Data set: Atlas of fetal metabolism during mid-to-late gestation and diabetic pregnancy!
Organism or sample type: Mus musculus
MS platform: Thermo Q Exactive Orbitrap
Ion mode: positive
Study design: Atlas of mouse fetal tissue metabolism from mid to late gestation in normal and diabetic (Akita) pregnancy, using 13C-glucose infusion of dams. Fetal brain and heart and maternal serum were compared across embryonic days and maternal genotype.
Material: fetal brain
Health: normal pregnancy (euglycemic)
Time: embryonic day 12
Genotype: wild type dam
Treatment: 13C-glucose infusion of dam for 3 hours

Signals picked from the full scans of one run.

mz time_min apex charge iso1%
206.1682 4.54 5.2e4 - -
204.0763 4.54 4.6e4 - -
210.0781 4.54 4.6e4 - -
244.0888 4.54 4.2e4 - -
316.1606 4.54 3.5e4 - -
165.1131 4.54 3.3e4 - -
616.1732 4.54 2.7e4 - -
132.1430 4.59 1.6e5 - -
200.1755 4.59 1.2e5 - -
145.0491 4.59 1.1e5 - -
342.3101 4.59 1.1e5 - -
187.1072 4.59 1.0e5 - -
205.1337 4.59 1.0e5 - -
102.0663 4.59 8.4e4 - -
207.1260 4.59 6.5e4 - -
514.3102 4.59 6.4e4 - -
132.1126 4.59 4.8e4 - -
413.1393 4.59 4.2e4 - -
106.0863 4.59 2.9e4 - -
204.1607 4.64 1.5e5 - -
204.1066 4.64 1.3e5 - -
204.1412 4.64 1.3e5 - -
102.0906 4.64 6.9e4 - -
122.0689 4.64 6.1e4 - -
206.1130 4.64 3.9e4 - -
147.0557 4.64 3.8e4 - -
206.0940 4.69 2.0e5 - -
204.0829 4.69 2.0e5 - -
320.1803 4.69 8.5e4 - -
206.0886 4.69 8.0e4 - -
217.1174 4.69 7.7e4 - -
132.0816 4.69 6.4e4 - -
261.1199 4.69 5.7e4 - -
204.2030 4.75 2.1e5 - -
206.2060 4.75 1.9e5 - -
132.0845 4.75 1.7e5 - -
193.0942 4.75 1.5e5 - -
211.0681 4.75 1.4e5 - -
204.0998 4.75 9.9e4 - -
205.2027 4.75 8.1e4 - -
